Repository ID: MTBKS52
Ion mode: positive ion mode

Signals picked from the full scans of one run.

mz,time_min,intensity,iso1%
484.394,17.05,2.9e1,-
543.458,17.05,2.6e1,-
934.547,17.05,2.4e1,-
489.343,17.05,1.9e1,-
327.253,17.05,1.8e1,-
854.456,17.05,1.4e1,-
136.024,17.05,1.3e1,-
524.517,17.06,5.1e1,-
628.575,17.06,4.7e1,-
700.661,17.06,4.6e1,-
688.673,17.06,4.6e1,-
586.526,17.06,4.4e1,-
429.322,17.06,3.4e1,-
710.680,17.06,3.4e1,-
112.093,17.06,2.5e1,-
894.477,17.06,1.5e1,-
637.639,17.06,4.4e1,-
146.983,17.06,3.9e1,-
443.334,17.06,3.6e1,-
561.521,17.06,3.2e1,-
730.720,17.06,2.8e1,-
585.617,17.06,1.4e1,-
692.698,17.07,5.0e1,-
626.591,17.07,4.8e1,-
615.555,17.07,4.7e1,-
385.298,17.07,4.2e1,-
567.566,17.07,4.2e1,-
539.533,17.07,4.2e1,-
893.498,17.07,3.7e1,-
657.603,17.07,3.4e1,-
547.495,17.07,3.2e1,-
717.685,17.07,2.7e1,-
518.473,17.07,2.1e1,-
553.446,17.07,1.3e1,-
655.595,17.08,3.8e1,-
641.589,17.08,3.6e1,-
714.674,17.08,3.5e1,-
583.603,17.08,3.4e1,-
484.386,17.08,2.2e1,-
497.488,17.08,1.9e1,-
380.337,17.08,1.9e1,-
933.533,17.09,5.2e1,-
577.553,17.09,4.7e1,-
685.638,17.09,3.6e1,-
537.525,17.09,3.6e1,-
546.509,17.09,2.9e1,-
934.520,17.09,2.9e1,-
506.470,17.09,2.3e1,-
588.555,17.10,4.9e1,-
642.590,17.10,4.8e1,-
629.574,17.10,4.1e1,-
587.528,17.10,4.1e1,-
597.619,17.10,3.7e1,-
712.672,17.10,3.6e1,-
573.510,17.10,3.1e1,-
668.619,17.10,3.0e1,-
496.485,17.10,2.9e1,-
558.504,17.10,2.9e1,-
452.414,17.10,2.2e1,-
563.527,17.11,4.8e1,-
522.503,17.11,3.8e1,-
673.632,17.11,3.2e1,-
542.557,17.11,2.8e1,-
758.746,17.11,2.5e1,-
717.696,17.11,2.4e1,-
526.430,17.11,2.3e1,-
721.711,17.11,2.3e1,-
384.354,17.11,1.3e1,-
535.505,17.12,3.9e1,-
677.672,17.12,3.9e1,-
534.507,17.12,3.8e1,-
473.354,17.12,2.3e1,-
445.322,17.12,4.6e1,-
686.662,17.12,4.1e1,-
561.513,17.12,3.8e1,-
508.484,17.12,3.6e1,-
429.328,17.12,2.8e1,-
584.623,17.12,2.1e1,-
261.136,17.12,1.6e1,-
557.593,17.12,1.3e1,-
614.544,17.13,5.0e1,-
628.590,17.13,3.6e1,-
226.958,17.13,2.0e1,-
440.369,17.13,1.5e1,-
572.498,17.14,4.2e1,-
509.487,17.14,2.4e1,-
492.455,17.14,2.1e1,-
265.971,17.14,2.0e1,-
335.280,17.14,1.1e1,-
539.543,17.15,3.7e1,-
627.566,17.15,3.4e1,-
731.480,17.15,3.2e1,-
774.547,17.15,2.1e1,-
512.421,17.15,1.8e1,-
147.937,17.15,1.1e1,-
702.684,17.16,4.2e1,-
681.478,17.16,4.2e1,-
637.654,17.16,4.1e1,-
547.504,17.16,3.4e1,-
653.674,17.16,3.3e1,-
